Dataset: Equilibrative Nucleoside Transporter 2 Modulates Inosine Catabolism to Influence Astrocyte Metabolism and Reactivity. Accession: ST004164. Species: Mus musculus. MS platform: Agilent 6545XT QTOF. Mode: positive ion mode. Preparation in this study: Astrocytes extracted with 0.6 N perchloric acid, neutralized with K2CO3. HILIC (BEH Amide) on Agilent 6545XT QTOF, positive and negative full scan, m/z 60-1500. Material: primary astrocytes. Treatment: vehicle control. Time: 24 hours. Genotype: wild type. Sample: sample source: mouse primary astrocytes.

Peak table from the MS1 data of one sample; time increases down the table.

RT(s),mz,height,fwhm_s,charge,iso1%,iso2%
73,838.907,2.4e2,3,-,-,-
73,114.091,8.1e2,8,-,-,-
73,373.936,6.5e2,13,-,-,-
73,181.123,6.4e2,9,-,-,-
73,124.111,6.3e2,5,-,-,-
73,101.040,5.6e2,5,-,-,-
73,55.989,4.7e2,6,-,-,-
73,224.200,4.6e2,5,-,-,-
73,724.883,4.4e2,12,-,-,-
73,731.836,3.0e2,7,-,-,-
74,372.976,5.1e2,5,-,-,-
74,192.137,4.8e2,4,-,-,-
74,141.969,4.3e2,6,-,-,-
74,166.060,3.8e2,8,-,-,-
74,742.854,3.5e2,4,-,-,-
74,103.055,3.3e2,3,-,-,-
74,83.085,3.0e2,4,-,-,-
74,195.100,2.9e2,5,-,-,-
74,59.049,1.1e3,8,-,-,-
74,317.174,7.9e2,3,-,-,-
74,389.910,4.8e2,5,-,-,-
74,157.943,4.7e2,6,-,-,-
74,172.112,3.7e2,5,-,-,-
74,245.100,3.4e2,2,-,-,-
74,218.210,2.9e2,3,-,-,-
75,212.143,1.0e3,6,-,-,-
75,288.289,8.7e2,8,-,-,-
75,159.059,6.5e2,8,-,-,-
75,134.118,6.4e2,5,-,-,-
75,161.107,5.9e2,4,-,-,-
75,203.977,3.8e2,7,-,-,-
75,204.138,3.7e2,5,-,-,-
75,255.191,3.4e2,3,-,-,-
75,198.185,2.7e2,3,-,-,-
75,190.158,2.4e2,4,-,-,-
75,106.065,1.2e3,5,-,-,-
75,178.158,1.1e3,6,-,-,-
75,102.127,9.7e2,6,-,-,-
75,55.054,7.5e2,9,-,-,-
75,226.158,7.3e2,6,-,-,-
75,88.112,7.0e2,5,-,-,-
75,84.003,6.7e2,8,-,-,-
75,198.126,5.8e2,4,-,-,-
75,329.156,5.6e2,6,-,-,-
75,147.091,4.4e2,4,-,-,-
75,205.133,4.0e2,6,-,-,-
75,211.133,3.9e2,23,-,-,-
75,180.138,3.9e2,5,-,-,-
76,153.091,6.1e2,8,-,-,-
76,483.024,5.3e2,3,-,-,-
76,346.124,4.8e2,3,-,-,-
76,165.091,4.3e2,7,-,-,-
76,227.158,3.7e2,3,-,-,-
76,270.977,3.6e2,2,-,-,-
76,313.161,3.5e2,4,-,-,-
76,227.126,3.2e2,4,-,-,-
76,197.117,3.0e2,5,-,-,-
76,234.149,3.0e2,3,-,-,-
76,242.136,2.9e2,3,-,-,-
76,95.049,2.6e2,2,-,-,-
76,85.977,2.5e2,3,-,-,-
76,372.139,1.2e3,4,-,-,-
76,154.123,1.1e3,5,-,-,-
76,121.101,1.1e3,7,-,-,-
76,461.042,1.1e3,4,-,-,-
76,102.091,1.1e3,6,-,-,-
76,151.130,9.4e2,5,-,-,-
76,139.075,9.0e2,8,-,-,-
76,137.096,8.8e2,7,-,-,-
76,248.051,8.0e2,4,-,-,-
76,213.146,5.1e2,6,-,-,-
76,176.875,4.4e2,12,-,-,-
76,184.132,3.8e2,4,-,-,-
76,391.908,3.7e2,7,-,-,-
76,222.148,3.6e2,5,-,-,-
76,90.091,3.5e2,4,-,-,-
76,206.116,3.0e2,2,-,-,-
77,83.050,1.3e3,6,-,-,-
77,237.195,1.3e3,5,-,-,-
77,79.054,1.2e3,6,-,-,-
77,101.060,1.1e3,9,-,-,-
77,120.081,1.0e3,5,-,-,-
77,128.107,9.8e2,4,-,-,-
77,169.085,8.2e2,17,-,-,-
77,182.153,6.7e2,5,-,-,-
77,140.106,6.3e2,5,-,-,-
77,135.104,6.2e2,4,-,-,-
77,126.091,4.7e2,6,-,-,-
77,131.070,4.6e2,5,-,-,-
77,240.196,3.7e2,4,-,-,-
77,144.082,3.6e2,4,-,-,-
77,269.136,3.4e2,5,-,-,-
77,57.070,2.7e2,3,-,-,-
77,198.148,1.2e3,4,-,-,-
77,167.107,1.1e3,11,-,-,-
77,113.060,1.1e3,9,-,-,-
77,110.060,8.6e2,6,-,-,-
77,170.117,7.8e2,5,-,-,-
77,236.165,7.6e2,6,-,-,-
77,178.121,6.8e2,6,-,-,-
77,141.091,6.7e2,9,-,-,-
77,109.076,6.3e2,42,-,-,-
77,180.102,5.7e2,9,-,-,-
77,94.065,5.4e2,14,-,-,-
77,168.103,4.8e2,4,-,-,-
77,166.122,4.5e2,6,-,-,-
77,96.080,4.4e2,12,-,-,-
77,167.153,4.3e2,2,-,-,-
77,193.122,3.5e2,8,-,-,-
77,206.153,3.2e2,2,-,-,-
77,166.086,3.1e2,10,-,-,-
77,210.149,2.9e2,3,-,-,-
77,251.164,2.9e2,3,-,-,-
78,297.101,1.3e3,1,-,-,-
78,295.155,1.2e3,2,-,-,-
78,349.182,1.0e3,2,-,-,-
78,115.076,9.9e2,15,-,-,-
78,96.044,9.5e2,3,-,-,-
78,169.133,9.1e2,2,-,-,-
78,109.101,9.0e2,21,-,-,-
78,249.136,7.5e2,2,-,-,-
78,112.076,6.6e2,4,-,-,-
78,96.068,6.2e2,2,-,-,-
78,95.060,5.9e2,3,-,-,-
78,171.987,5.6e2,5,-,-,-
78,168.123,5.2e2,3,-,-,-
78,100.039,4.8e2,6,-,-,-
78,57.034,3.9e2,8,-,-,-
78,105.070,3.7e2,4,-,-,-
78,185.117,3.7e2,11,-,-,-
78,265.111,3.2e2,4,-,-,-
78,159.081,1.2e3,2,-,-,-
78,524.273,1.1e3,1,-,-,-
78,526.291,1.1e3,2,-,-,-
78,560.325,1.1e3,2,-,-,-
78,212.236,1.1e3,2,-,-,-
78,98.006,9.9e2,2,-,-,-
78,114.057,9.7e2,2,-,-,-
78,100.952,9.1e2,2,-,-,-
78,516.299,8.6e2,2,-,-,-
78,98.060,8.3e2,3,-,-,-
78,147.988,8.0e2,3,-,-,-
78,157.972,7.4e2,2,-,-,-
78,78.034,7.0e2,3,-,-,-
78,87.044,6.7e2,3,-,-,-
78,93.070,6.3e2,54,-,-,-
78,56.049,6.1e2,3,-,-,-
78,286.997,6.1e2,2,-,-,-
78,203.108,5.5e2,2,-,-,-
78,251.128,5.5e2,2,-,-,-
78,208.154,5.3e2,4,-,-,-
78,127.086,4.9e2,2,-,-,-
78,199.149,4.3e2,4,-,-,-
79,145.031,1.3e3,2,-,-,-
79,75.026,8.2e2,2,-,-,-
79,444.117,7.0e2,2,-,-,-
79,453.342,9.6e2,2,-,-,-
79,182.190,7.7e2,3,-,-,-
79,570.356,4.1e2,2,-,-,-
80,290.930,1.2e3,2,-,-,-
80,199.053,9.3e2,3,-,-,-
80,168.011,8.3e2,2,-,-,-
80,82.052,7.8e2,5,-,-,-
80,285.097,8.6e2,4,-,-,-
81,282.190,8.8e2,4,-,-,-
81,105.953,4.4e2,4,-,-,-
81,267.145,4.2e2,4,-,-,-
81,251.982,3.1e2,3,-,-,-
82,103.955,1.1e3,6,-,-,-
82,222.113,5.2e2,35,-,-,-
82,247.113,5.0e2,6,-,-,-
82,269.093,3.9e2,2,-,-,-
82,59.049,3.0e2,4,-,-,-
83,157.086,4.3e2,33,-,-,-
83,313.185,3.7e2,2,-,-,-
83,228.194,3.5e2,4,-,-,-
83,244.190,1.2e3,3,-,-,-
83,198.185,9.4e2,3,-,-,-
83,208.169,5.6e2,3,-,-,-
83,209.154,4.2e2,14,-,-,-
83,174.076,4.0e2,5,-,-,-
84,144.065,7.1e2,7,-,-,-
84,83.085,4.6e2,23,-,-,-
84,269.159,4.3e2,5,-,-,-
84,82.997,2.8e2,5,-,-,-
84,318.938,2.7e2,3,-,-,-
85,225.132,6.9e2,15,-,-,-
86,109.064,4.9e2,10,-,-,-
86,369.260,6.8e2,13,-,-,-
86,288.217,4.9e2,3,-,-,-
86,355.040,4.1e2,4,-,-,-
86,117.110,3.7e2,6,-,-,-
86,269.058,3.6e2,4,-,-,-
86,449.358,3.3e2,17,-,-,-
87,277.162,6.4e2,5,-,-,-
87,74.060,6.3e2,3,-,-,-
87,113.071,6.2e2,10,-,-,-
87,183.101,6.2e2,45,-,-,-
87,54.034,3.7e2,5,-,-,-
87,271.073,5.4e2,5,-,-,-
87,140.102,5.0e2,7,-,-,-
87,195.137,4.8e2,29,-,-,-
88,226.928,9.8e2,5,-,-,-
88,157.169,4.8e2,34,-,-,-
88,389.997,4.0e2,3,-,-,-
88,158.027,4.0e2,4,-,-,-
88,269.197,9.4e2,8,-,-,-
88,461.133,8.7e2,6,-,-,-
88,289.012,7.4e2,5,-,-,-
88,83.050,4.6e2,20,-,-,-
88,691.061,3.5e2,2,-,-,-
89,212.164,4.8e2,4,-,-,-
89,713.041,3.4e2,2,-,-,-
89,110.071,1.3e3,22,-,-,-
89,352.948,3.0e2,2,-,-,-
90,128.070,7.0e2,13,-,-,-
90,391.283,4.2e2,35,-,-,-
90,263.012,9.4e2,6,-,-,-
90,413.264,3.5e2,19,-,-,-
90,308.139,3.4e2,6,-,-,-
90,170.091,3.2e2,4,-,-,-
90,251.126,2.4e2,4,-,-,-
91,265.030,3.8e2,5,-,-,-
91,546.999,3.5e2,2,-,-,-
91,88.076,3.5e2,6,-,-,-
91,525.016,3.0e2,3,-,-,-
91,134.006,2.6e2,3,-,-,-
91,241.030,1.1e3,5,-,-,-
91,111.044,5.4e2,22,-,-,-
91,306.976,5.0e2,7,-,-,-
91,231.170,4.6e2,5,-,-,-
91,322.950,3.5e2,4,-,-,-
91,85.910,3.3e2,19,-,-,-
91,503.034,3.3e2,2,-,-,-
91,165.998,3.3e2,3,-,-,-
92,370.031,9.9e2,7,-,-,-
92,421.328,6.0e2,22,-,-,-
92,228.225,5.7e2,31,-,-,-
92,209.989,4.3e2,5,-,-,-
92,165.090,3.9e2,9,-,-,-
92,129.102,5.8e2,39,-,-,-
92,467.246,3.4e2,3,-,-,-
92,297.089,3.1e2,4,-,-,-
92,179.106,3.0e2,4,-,-,-
92,327.179,3.0e2,8,-,-,-
93,100.040,7.0e2,8,-,-,-
93,150.112,1.1e3,11,-,-,-
93,169.086,7.0e2,24,-,-,-
93,447.343,4.4e2,16,-,-,-
93,319.003,4.1e2,8,-,-,-
93,193.121,3.7e2,9,-,-,-
94,283.121,3.8e2,10,-,-,-
94,155.107,3.4e2,5,-,-,-
94,127.111,2.8e2,3,-,-,-
94,213.032,1.3e3,6,-,-,-
94,227.128,2.6e2,5,-,-,-
95,208.100,3.4e2,6,-,-,-
96,181.123,4.5e2,16,-,-,-
97,198.148,3.5e2,6,-,-,-
97,265.116,2.7e2,4,-,-,-
97,80.050,9.2e2,11,-,-,-
97,153.091,6.1e2,34,-,-,-
98,239.127,3.1e2,13,-,-,-
98,110.059,4.4e2,28,-,-,-
98,288.288,3.4e2,15,-,-,-
99,84.045,1.3e3,22,-,-,-
99,112.095,4.0e2,21,-,-,-
99,55.054,3.3e2,10,-,-,-
99,151.058,3.1e2,7,-,-,-
100,112.076,3.9e2,5,-,-,-
100,168.065,9.1e2,11,-,-,-
100,94.065,3.8e2,12,-,-,-
101,160.901,6.8e2,19,-,-,-
101,560.415,3.3e2,6,-,-,-
101,59.049,2.9e2,5,-,-,-
101,198.196,2.7e2,6,-,-,-
101,193.122,2.4e2,3,-,-,-
101,200.037,7.5e2,12,-,-,-
101,262.981,3.6e2,5,-,-,-
101,98.060,3.5e2,8,-,-,-
102,200.094,8.2e2,25,-,-,-
102,82.040,3.9e2,6,-,-,-
102,250.891,3.0e2,10,-,-,-
103,130.085,3.8e2,9,-,-,-
103,165.090,2.8e2,8,-,-,-
104,149.096,2.5e2,3,-,-,-
104,178.134,7.5e2,11,-,-,-
105,142.122,4.1e2,11,-,-,-
105,234.917,2.7e2,8,-,-,-
106,124.024,3.8e2,32,-,-,-
106,202.105,2.6e2,5,-,-,-
107,197.104,7.4e2,4,-,-,-
107,181.058,3.6e2,7,-,-,-
107,376.257,2.3e2,3,-,-,-
108,105.954,7.9e2,15,-,-,-
108,241.002,3.3e2,5,-,-,-
108,262.981,3.2e2,6,-,-,-
109,466.221,4.2e2,4,-,-,-
109,143.117,3.6e2,6,-,-,-
109,85.028,2.7e2,8,-,-,-
109,85.910,3.6e2,5,-,-,-
109,83.050,3.0e2,7,-,-,-
110,339.140,7.7e2,8,-,-,-
110,198.196,4.6e2,5,-,-,-
110,248.063,4.4e2,7,-,-,-
110,55.054,3.5e2,6,-,-,-
110,86.096,1.3e3,32,-,-,-
110,115.123,6.3e2,25,-,-,-
110,251.982,3.4e2,4,-,-,-
110,96.080,3.2e2,5,-,-,-
110,181.123,3.0e2,4,-,-,-
110,80.050,2.8e2,3,-,-,-
110,180.101,2.7e2,4,-,-,-
111,227.186,1.2e3,12,-,-,-
111,86.071,6.7e2,11,-,-,-
111,223.976,5.7e2,13,-,-,-
111,110.096,3.8e2,19,-,-,-
111,155.107,3.7e2,11,-,-,-
111,93.044,1.1e3,7,-,-,-
111,175.001,2.6e2,3,-,-,-
112,196.143,4.3e2,7,-,-,-
112,421.327,2.9e2,7,-,-,-
112,152.070,7.4e2,20,-,-,-
112,118.122,5.3e2,4,-,-,-
112,83.085,4.9e2,5,-,-,-
112,253.061,4.6e2,2,-,-,-
112,189.072,3.5e2,4,-,-,-
112,211.133,3.4e2,17,-,-,-
113,80.948,7.9e2,2,-,-,-
113,96.922,6.6e2,3,-,-,-
113,95.024,4.5e2,9,-,-,-
113,108.044,4.0e2,3,-,-,-
113,157.134,3.5e2,2,-,-,-
113,153.138,3.3e2,13,-,-,-
113,231.079,1.2e3,4,-,-,-
113,213.068,7.7e2,4,-,-,-
113,376.183,7.0e2,4,-,-,-
113,391.283,4.9e2,4,-,-,-
113,100.112,4.4e2,4,-,-,-
113,330.056,4.0e2,6,-,-,-
113,226.180,3.7e2,2,-,-,-
113,247.073,2.6e2,2,-,-,-
114,149.023,1.3e3,2,-,-,-
114,272.185,1.1e3,6,-,-,-
114,181.999,8.4e2,2,-,-,-
114,207.025,6.8e2,3,-,-,-
114,112.895,6.7e2,2,-,-,-
114,244.011,6.5e2,5,-,-,-
114,225.035,6.4e2,3,-,-,-
114,183.996,6.1e2,3,-,-,-
114,425.361,5.2e2,2,-,-,-
114,193.994,4.6e2,2,-,-,-
114,444.054,1.3e3,4,-,-,-
114,711.066,9.6e2,4,-,-,-
114,118.065,9.5e2,2,-,-,-
114,141.010,9.5e2,2,-,-,-
114,165.009,8.5e2,3,-,-,-
114,185.165,6.5e2,4,-,-,-
114,183.021,5.4e2,2,-,-,-
114,709.068,5.2e2,3,-,-,-
114,717.058,4.5e2,3,-,-,-
115,446.052,1.2e3,5,-,-,-
115,713.064,1.1e3,4,-,-,-
115,391.052,8.9e2,6,-,-,-
115,715.061,8.8e2,4,-,-,-
115,499.055,8.2e2,4,-,-,-
115,501.052,6.8e2,4,-,-,-
115,442.058,4.2e2,3,-,-,-
115,450.046,2.6e2,2,-,-,-
115,393.049,9.0e2,7,-,-,-
115,448.049,7.4e2,4,-,-,-
115,497.058,6.5e2,4,-,-,-
116,554.055,4.2e2,6,-,-,-
116,389.054,3.8e2,4,-,-,-
116,85.910,3.1e2,3,-,-,-
116,1192.087,4.4e2,12,-,-,-
117,552.058,4.8e2,7,-,-,-
117,395.046,4.5e2,6,-,-,-
117,553.056,3.3e2,10,-,-,-
118,1198.078,3.2e2,10,-,-,-
119,339.048,3.2e2,4,-,-,-
119,1196.080,4.8e2,11,-,-,-
120,249.070,3.4e2,12,-,-,-
121,1194.084,4.9e2,12,-,-,-
124,143.063,1.0e3,13,-,-,-
124,126.037,6.9e2,11,-,-,-
124,141.067,1.3e3,15,-,-,-
124,71.037,1.1e3,15,-,-,-
124,90.060,9.9e2,13,-,-,-
124,196.066,7.3e2,12,-,-,-
125,336.052,1.1e3,15,-,-,-
125,194.070,7.4e2,11,-,-,-
125,234.040,6.7e2,15,-,-,-
125,73.034,3.4e2,9,-,-,-
126,107.087,9.9e2,17,-,-,-
126,124.041,9.4e2,14,-,-,-
126,289.040,7.2e2,14,-,-,-
126,200.044,4.1e2,3,-,-,-
126,342.043,6.5e2,15,-,-,-
126,154.041,3.7e2,5,-,-,-
